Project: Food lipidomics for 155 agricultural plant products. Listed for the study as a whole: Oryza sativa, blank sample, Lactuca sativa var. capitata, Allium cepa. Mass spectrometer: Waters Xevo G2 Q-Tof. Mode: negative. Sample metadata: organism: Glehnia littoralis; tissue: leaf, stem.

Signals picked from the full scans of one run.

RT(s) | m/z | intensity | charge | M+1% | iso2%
345 | 809.587 | 2.8e2 | - | - | -
346 | 781.614 | 8.4e2 | - | - | -
346 | 782.614 | 7.4e2 | - | - | -
346 | 917.704 | 7.0e2 | - | - | -
346 | 908.681 | 6.5e2 | 1 | 50 | -
346 | 934.710 | 4.1e2 | - | - | -
346 | 1073.730 | 4.0e2 | 1 | 103 | -
346 | 810.625 | 3.7e2 | - | - | -
346 | 809.603 | 3.0e2 | - | - | -
346 | 697.468 | 2.7e2 | - | - | -
347 | 912.537 | 4.5e2 | 1 | 78 | -
347 | 897.584 | 3.2e2 | - | - | -
347 | 856.631 | 3.4e2 | - | - | -
347 | 764.608 | 3.4e2 | - | - | -
347 | 123.051 | 2.7e2 | - | - | -
348 | 299.198 | 4.7e2 | - | - | -
348 | 142.882 | 2.9e2 | - | - | -
348 | 106.041 | 2.6e2 | - | - | -
350 | 1080.741 | 5.6e2 | - | - | -
350 | 884.651 | 4.9e2 | - | - | -
350 | 1360.076 | 4.4e2 | - | - | -
350 | 706.436 | 8.2e2 | - | - | -
350 | 815.623 | 5.6e2 | - | - | -
350 | 873.617 | 5.5e2 | - | - | -
350 | 613.445 | 1.9e2 | - | - | -
351 | 715.619 | 6.0e2 | - | - | -
351 | 828.580 | 3.5e2 | - | - | -
351 | 689.604 | 2.4e2 | - | - | -
352 | 898.637 | 8.2e2 | - | - | -
352 | 801.615 | 3.4e2 | - | - | -
352 | 939.554 | 2.0e2 | - | - | -
352 | 1079.737 | 6.4e2 | - | - | -
352 | 221.842 | 1.9e2 | - | - | -
353 | 195.810 | 5.8e2 | - | - | -
353 | 144.923 | 5.7e2 | - | - | -
353 | 953.740 | 3.2e2 | - | - | -
353 | 890.678 | 2.9e2 | - | - | -
353 | 952.749 | 2.2e2 | - | - | -
354 | 895.669 | 5.4e2 | - | - | -
354 | 871.605 | 5.2e2 | - | - | -
354 | 758.641 | 3.3e2 | - | - | -
354 | 990.766 | 2.4e2 | - | - | -
355 | 849.614 | 3.8e2 | - | - | -
355 | 319.227 | 2.7e2 | - | - | -
355 | 469.428 | 2.1e2 | - | - | -
355 | 903.642 | 2.0e2 | - | - | -
355 | 762.592 | 8.3e2 | - | - | -
355 | 802.576 | 7.6e2 | - | - | -
355 | 133.017 | 2.0e2 | - | - | -
356 | 195.814 | 6.2e2 | - | - | -
356 | 897.683 | 5.4e2 | - | - | -
356 | 749.634 | 4.0e2 | - | - | -
356 | 694.631 | 3.5e2 | - | - | -
356 | 817.580 | 3.5e2 | - | - | -
356 | 854.618 | 3.4e2 | 1 | 67 | -
356 | 133.012 | 2.7e2 | - | - | -
356 | 913.695 | 2.0e2 | - | - | -
356 | 847.672 | 1.8e2 | - | - | -
357 | 978.743 | 3.8e2 | - | - | -
357 | 134.894 | 2.6e2 | - | - | -
358 | 757.630 | 6.5e2 | - | - | -
358 | 121.043 | 1.9e2 | - | - | -
359 | 829.634 | 5.7e2 | - | - | -
359 | 812.627 | 4.8e2 | - | - | -
359 | 1043.785 | 3.0e2 | - | - | -
359 | 732.618 | 2.9e2 | - | - | -
359 | 887.652 | 2.4e2 | - | - | -
360 | 532.449 | 6.7e2 | - | - | -
360 | 299.202 | 5.3e2 | - | - | -
360 | 136.048 | 2.3e2 | - | - | -
361 | 846.657 | 6.8e2 | - | - | -
361 | 320.716 | 6.5e2 | - | - | -
361 | 144.883 | 5.1e2 | - | - | -
361 | 706.324 | 4.2e2 | - | - | -
361 | 835.623 | 3.0e2 | - | - | -
361 | 199.809 | 2.3e2 | - | - | -
361 | 101.938 | 1.9e2 | - | - | -
362 | 911.623 | 2.6e2 | - | - | -
362 | 288.761 | 2.1e2 | - | - | -
363 | 673.475 | 5.3e2 | - | - | -
363 | 697.487 | 4.9e2 | - | - | -
363 | 924.588 | 4.4e2 | - | - | -
364 | 451.452 | 6.2e2 | - | - | -
364 | 596.460 | 5.9e2 | - | - | -
364 | 657.438 | 5.8e2 | - | - | -
364 | 820.602 | 5.7e2 | - | - | -
364 | 803.571 | 5.5e2 | - | - | -
364 | 1389.115 | 4.3e2 | - | - | -
364 | 779.591 | 1.9e2 | - | - | -
365 | 623.470 | 8.4e2 | - | - | -
365 | 722.315 | 6.6e2 | - | - | -
366 | 560.614 | 5.2e2 | - | - | -
366 | 628.478 | 4.6e2 | - | - | -
366 | 703.343 | 2.6e2 | - | - | -
366 | 144.928 | 2.5e2 | - | - | -
367 | 937.536 | 5.9e2 | - | - | -
367 | 699.496 | 3.3e2 | - | - | -
367 | 1004.749 | 2.4e2 | - | - | -
367 | 695.466 | 8.5e2 | - | - | -
367 | 729.637 | 6.6e2 | 1 | 63 | -
367 | 1081.753 | 5.0e2 | 1 | 91 | -
367 | 759.639 | 4.0e2 | - | - | -
367 | 856.629 | 3.2e2 | - | - | -
368 | 197.809 | 7.6e2 | - | - | -
368 | 732.625 | 4.3e2 | - | - | -
368 | 939.536 | 3.7e2 | - | - | -
368 | 221.844 | 3.6e2 | - | - | -
368 | 669.449 | 2.7e2 | - | - | -
368 | 1004.765 | 2.4e2 | - | - | -
368 | 900.672 | 6.7e2 | - | - | -
368 | 815.588 | 5.2e2 | - | - | -
368 | 868.624 | 5.0e2 | - | - | -
368 | 863.662 | 2.7e2 | - | - | -
368 | 300.200 | 2.1e2 | - | - | -
369 | 802.571 | 5.0e2 | - | - | -
369 | 779.598 | 3.0e2 | - | - | -
369 | 1045.771 | 2.6e2 | - | - | -
369 | 1083.763 | 2.5e2 | - | - | -
370 | 871.673 | 6.1e2 | - | - | -
370 | 708.649 | 5.5e2 | - | - | -
370 | 888.684 | 2.6e2 | - | - | -
370 | 121.041 | 2.1e2 | - | - | -
371 | 761.589 | 6.3e2 | - | - | -
371 | 195.812 | 5.9e2 | - | - | -
371 | 531.445 | 4.8e2 | - | - | -
371 | 437.438 | 3.8e2 | - | - | -
371 | 187.941 | 2.6e2 | - | - | -
371 | 136.053 | 2.1e2 | - | - | -
372 | 900.684 | 7.7e2 | - | - | -
372 | 873.674 | 6.2e2 | - | - | -
372 | 937.515 | 3.8e2 | - | - | -
372 | 124.050 | 2.2e2 | - | - | -
372 | 1030.768 | 1.8e2 | - | - | -
373 | 877.663 | 7.3e2 | - | - | -
373 | 814.646 | 4.1e2 | - | - | -
373 | 741.646 | 3.6e2 | - | - | -
373 | 795.637 | 3.4e2 | - | - | -
373 | 322.723 | 2.5e2 | - | - | -
373 | 826.550 | 1.9e2 | - | - | -
374 | 320.716 | 3.6e2 | - | - | -
374 | 938.503 | 2.8e2 | - | - | -
374 | 1006.794 | 5.4e2 | - | - | -
375 | 299.202 | 7.3e2 | - | - | -
375 | 697.486 | 4.3e2 | - | - | -
375 | 914.694 | 6.7e2 | - | - | -
376 | 219.848 | 5.4e2 | - | - | -
376 | 221.845 | 3.0e2 | - | - | -
376 | 134.895 | 3.9e2 | - | - | -
376 | 827.644 | 3.6e2 | - | - | -
376 | 795.605 | 3.3e2 | - | - | -
376 | 324.716 | 2.5e2 | - | - | -
376 | 887.687 | 7.1e2 | - | - | -
376 | 766.624 | 6.3e2 | - | - | -
376 | 902.672 | 4.8e2 | 1 | 63 | 61
376 | 698.495 | 2.8e2 | - | - | -
376 | 160.048 | 2.2e2 | - | - | -
376 | 870.581 | 7.3e2 | - | - | -
376 | 583.436 | 4.6e2 | - | - | -
376 | 322.717 | 3.8e2 | - | - | -
376 | 1029.760 | 3.4e2 | - | - | -
376 | 111.010 | 2.7e2 | - | - | -
376 | 825.617 | 2.5e2 | - | - | -
377 | 1043.781 | 5.4e2 | - | - | -
377 | 748.618 | 4.6e2 | 1 | 76 | -
377 | 899.696 | 3.6e2 | - | - | -
377 | 931.668 | 1.9e2 | - | - | -
377 | 875.646 | 6.6e2 | - | - | -
377 | 1044.761 | 4.4e2 | - | - | -
377 | 219.843 | 4.2e2 | - | - | -
377 | 1007.787 | 3.9e2 | - | - | -
377 | 915.695 | 5.8e2 | - | - | -
377 | 669.442 | 3.3e2 | - | - | -
377 | 160.839 | 2.5e2 | - | - | -
377 | 781.608 | 4.2e2 | - | - | -
377 | 820.608 | 2.4e2 | - | - | -
377 | 133.012 | 2.0e2 | - | - | -
378 | 827.576 | 3.5e2 | - | - | -
380 | 121.037 | 5.8e2 | - | - | -
380 | 199.807 | 4.9e2 | - | - | -
380 | 1008.817 | 2.7e2 | - | - | -
380 | 485.273 | 2.1e2 | - | - | -
380 | 829.648 | 6.0e2 | - | - | -
380 | 286.757 | 4.8e2 | - | - | -
380 | 1057.775 | 4.1e2 | - | - | -
380 | 1058.749 | 2.2e2 | - | - | -
381 | 574.489 | 5.0e2 | - | - | -
381 | 109.043 | 4.8e2 | - | - | -
381 | 992.801 | 3.9e2 | - | - | -
381 | 201.804 | 2.1e2 | - | - | -
382 | 870.549 | 6.5e2 | - | - | -
382 | 955.721 | 4.0e2 | - | - | -
382 | 812.615 | 1.9e2 | - | - | -
383 | 697.479 | 5.9e2 | - | - | -
383 | 559.470 | 5.5e2 | - | - | -
384 | 726.658 | 5.6e2 | - | - | -
384 | 322.713 | 3.2e2 | - | - | -
384 | 1083.785 | 2.4e2 | - | - | -
384 | 911.702 | 3.4e2 | - | - | -
384 | 913.711 | 2.7e2 | - | - | -
384 | 115.919 | 1.9e2 | - | - | -
384 | 695.464 | 8.5e2 | - | - | -
384 | 810.614 | 4.3e2 | - | - | -
384 | 756.663 | 3.4e2 | - | - | -
384 | 1058.774 | 3.2e2 | - | - | -
384 | 767.626 | 2.1e2 | - | - | -
385 | 841.661 | 4.0e2 | - | - | -
385 | 863.662 | 4.6e2 | - | - | -
385 | 162.841 | 2.3e2 | - | - | -
385 | 169.877 | 2.1e2 | - | - | -
385 | 901.709 | 4.7e2 | - | - | -
385 | 763.605 | 2.8e2 | - | - | -
385 | 1027.782 | 2.8e2 | - | - | -
385 | 1070.800 | 2.3e2 | - | - | -
386 | 1051.800 | 5.0e2 | - | - | -
386 | 187.944 | 3.3e2 | - | - | -
386 | 134.034 | 2.9e2 | - | - | -
386 | 865.647 | 2.9e2 | - | - | -
386 | 225.798 | 2.1e2 | - | - | -
386 | 755.649 | 4.1e2 | - | - | -
386 | 739.675 | 3.7e2 | - | - | -
386 | 122.036 | 2.2e2 | - | - | -
386 | 1008.800 | 1.9e2 | - | - | -
387 | 142.884 | 4.7e2 | - | - | -
387 | 669.439 | 3.9e2 | - | - | -
387 | 734.464 | 2.0e2 | - | - | -
387 | 765.609 | 7.6e2 | 1 | 42 | -
387 | 899.699 | 3.7e2 | - | - | -
387 | 811.630 | 2.3e2 | - | - | -
387 | 695.468 | 8.0e2 | 1 | 62 | -
387 | 672.469 | 6.4e2 | - | - | -
387 | 738.663 | 6.3e2 | - | - | -
387 | 728.645 | 4.6e2 | - | - | -
387 | 900.678 | 4.0e2 | - | - | -
387 | 1443.926 | 3.6e2 | 1 | 120 | -
387 | 1053.783 | 3.4e2 | - | - | -
387 | 322.714 | 4.3e2 | - | - | -
387 | 106.038 | 3.5e2 | - | - | -
388 | 825.606 | 2.2e2 | - | - | -
388 | 762.591 | 1.9e2 | - | - | -
388 | 199.805 | 7.6e2 | - | - | -
388 | 766.628 | 3.7e2 | - | - | -
388 | 812.622 | 2.8e2 | - | - | -
388 | 915.667 | 2.4e2 | - | - | -
388 | 1041.763 | 5.4e2 | - | - | -
388 | 697.473 | 3.4e2 | - | - | -
388 | 136.050 | 3.0e2 | - | - | -
388 | 134.037 | 3.6e2 | - | - | -
388 | 1053.820 | 2.6e2 | - | - | -
389 | 1443.944 | 6.0e2 | - | - | -
389 | 1051.777 | 5.3e2 | - | - | -
389 | 779.599 | 3.3e2 | - | - | -
389 | 841.654 | 2.6e2 | - | - | -
389 | 101.931 | 2.3e2 | - | - | -
389 | 130.040 | 2.1e2 | - | - | -
389 | 119.024 | 2.0e2 | - | - | -
389 | 557.430 | 1.9e2 | - | - | -
389 | 914.687 | 5.3e2 | - | - | -
389 | 673.477 | 5.3e2 | - | - | -
389 | 1444.939 | 5.0e2 | - | - | -
389 | 963.771 | 2.5e2 | - | - | -
390 | 763.600 | 6.0e2 | - | - | -
390 | 802.564 | 4.8e2 | - | - | -
390 | 1054.806 | 2.5e2 | - | - | -
391 | 827.610 | 4.7e2 | - | - | -
391 | 915.686 | 3.3e2 | - | - | -
391 | 819.551 | 2.4e2 | - | - | -
391 | 123.055 | 3.3e2 | - | - | -
391 | 734.359 | 2.5e2 | - | - | -
391 | 134.893 | 2.2e2 | - | - | -
391 | 452.457 | 2.0e2 | - | - | -
392 | 142.882 | 8.6e2 | - | - | -
392 | 734.334 | 8.6e2 | - | - | -
392 | 219.846 | 7.4e2 | - | - | -
392 | 148.056 | 2.3e2 | - | - | -
393 | 855.663 | 7.2e2 | - | - | -
393 | 799.588 | 5.3e2 | - | - | -
393 | 1069.790 | 4.8e2 | - | - | -
393 | 1058.808 | 3.0e2 | - | - | -
393 | 1050.778 | 2.0e2 | - | - | -
393 | 885.677 | 6.9e2 | - | - | -
393 | 696.479 | 6.0e2 | - | - | -
393 | 937.532 | 2.8e2 | - | - | -
393 | 608.489 | 6.6e2 | - | - | -
393 | 322.713 | 3.9e2 | - | - | -
393 | 840.658 | 3.8e2 | - | - | -
393 | 1042.772 | 3.7e2 | - | - | -
393 | 928.693 | 3.5e2 | - | - | -
393 | 1444.917 | 3.2e2 | - | - | -
393 | 255.823 | 2.6e2 | - | - | -
393 | 1044.789 | 2.1e2 | - | - | -
393 | 200.858 | 4.6e2 | - | - | -
393 | 1028.808 | 4.3e2 | - | - | -
393 | 800.591 | 4.3e2 | - | - | -
393 | 1033.814 | 3.9e2 | - | - | -
393 | 1049.775 | 2.7e2 | - | - | -
393 | 991.815 | 2.3e2 | - | - | -
394 | 109.041 | 8.3e2 | - | - | -
394 | 999.753 | 5.6e2 | - | - | -
394 | 1010.793 | 4.4e2 | - | - | -
394 | 531.401 | 2.2e2 | - | - | -
394 | 1007.802 | 4.4e2 | - | - | -
394 | 734.454 | 2.2e2 | - | - | -
394 | 900.668 | 4.9e2 | - | - | -
394 | 101.933 | 2.6e2 | - | - | -
394 | 758.457 | 2.0e2 | - | - | -
394 | 546.423 | 8.1e2 | - | - | -
394 | 144.881 | 5.1e2 | - | - | -
394 | 1010.774 | 3.5e2 | 1 | 74 | -
394 | 182.860 | 3.4e2 | - | - | -
394 | 1052.797 | 2.7e2 | - | - | -
394 | 1060.802 | 2.6e2 | - | - | -
394 | 182.837 | 2.6e2 | - | - | -
394 | 124.049 | 2.3e2 | - | - | -
394 | 102.931 | 2.0e2 | - | - | -
394 | 324.712 | 1.9e2 | - | - | -
395 | 672.471 | 4.2e2 | - | - | -
395 | 669.445 | 4.2e2 | - | - | -
395 | 1005.794 | 3.6e2 | - | - | -
395 | 451.451 | 5.2e2 | - | - | -
395 | 877.649 | 2.3e2 | - | - | -
395 | 121.042 | 1.8e2 | - | - | -
395 | 199.804 | 7.3e2 | - | - | -
395 | 762.598 | 3.2e2 | - | - | -
395 | 1060.768 | 2.4e2 | - | - | -
396 | 144.885 | 4.3e2 | - | - | -
396 | 101.939 | 1.9e2 | - | - | -
396 | 763.607 | 8.4e2 | - | - | -
396 | 699.505 | 3.1e2 | - | - | -
396 | 191.019 | 2.1e2 | - | - | -
396 | 465.465 | 6.2e2 | - | - | -
396 | 1006.786 | 3.5e2 | - | - | -
396 | 136.049 | 2.5e2 | - | - | -
396 | 122.035 | 2.4e2 | - | - | -
396 | 740.682 | 4.4e2 | - | - | -
396 | 123.057 | 2.0e2 | - | - | -
397 | 854.662 | 3.6e2 | - | - | -
397 | 1069.759 | 3.5e2 | - | - | -
397 | 900.655 | 3.1e2 | - | - | -
397 | 1059.789 | 5.3e2 | - | - | -
397 | 1009.799 | 5.0e2 | - | - | -
397 | 201.802 | 4.2e2 | - | - | -
397 | 257.819 | 3.4e2 | - | - | -
397 | 187.942 | 2.5e2 | - | - | -
397 | 1053.827 | 2.0e2 | - | - | -
397 | 142.883 | 4.6e2 | - | - | -
397 | 219.849 | 4.5e2 | - | - | -
397 | 928.691 | 3.8e2 | - | - | -
397 | 137.006 | 1.9e2 | - | - | -
398 | 1008.810 | 3.2e2 | - | - | -
398 | 1053.809 | 2.6e2 | - | - | -
398 | 133.038 | 2.2e2 | - | - | -
398 | 1010.785 | 2.8e2 | - | - | -
398 | 102.935 | 3.5e2 | - | - | -
398 | 1007.816 | 2.8e2 | - | - | -
398 | 111.006 | 2.2e2 | - | - | -
398 | 757.678 | 2.1e2 | - | - | -
399 | 159.974 | 5.6e2 | - | - | -
399 | 134.893 | 2.0e2 | - | - | -
399 | 121.032 | 2.1e2 | - | - | -
399 | 764.597 | 8.4e2 | - | - | -
399 | 322.721 | 4.0e2 | - | - | -
399 | 699.489 | 2.8e2 | - | - | -
399 | 299.202 | 5.5e2 | - | - | -
399 | 1007.785 | 2.9e2 | - | - | -
399 | 136.049 | 2.0e2 | - | - | -
400 | 730.639 | 2.1e2 | - | - | -
400 | 221.841 | 4.9e2 | - | - | -
400 | 669.439 | 3.6e2 | - | - | -
400 | 136.053 | 3.0e2 | - | - | -
400 | 1085.773 | 2.5e2 | - | - | -
400 | 148.056 | 2.2e2 | - | - | -
400 | 673.479 | 3.0e2 | - | - | -
400 | 137.035 | 3.7e2 | - | - | -
400 | 842.612 | 1.9e2 | - | - | -
401 | 142.880 | 3.3e2 | - | - | -
401 | 324.716 | 2.2e2 | - | - | -
401 | 826.572 | 6.5e2 | - | - | -
401 | 134.036 | 4.6e2 | - | - | -
401 | 257.820 | 2.2e2 | - | - | -
401 | 802.558 | 3.8e2 | - | - | -
401 | 1025.772 | 2.3e2 | - | - | -
402 | 695.465 | 8.7e2 | - | - | -
402 | 697.488 | 4.9e2 | - | - | -
402 | 162.840 | 2.7e2 | - | - | -
402 | 107.024 | 2.7e2 | - | - | -
402 | 734.458 | 3.2e2 | - | - | -
402 | 905.691 | 3.3e2 | - | - | -
403 | 765.612 | 3.7e2 | - | - | -
403 | 842.587 | 2.3e2 | - | - | -
403 | 299.199 | 7.2e2 | - | - | -
403 | 669.452 | 2.5e2 | - | - | -
403 | 320.715 | 2.9e2 | - | - | -
403 | 904.685 | 2.1e2 | - | - | -
403 | 136.051 | 4.6e2 | - | - | -
403 | 322.711 | 3.2e2 | - | - | -
403 | 1026.765 | 2.6e2 | - | - | -
404 | 199.807 | 7.2e2 | - | - | -
404 | 142.885 | 3.8e2 | - | - | -
404 | 1005.805 | 2.8e2 | - | - | -
404 | 318.718 | 2.0e2 | - | - | -
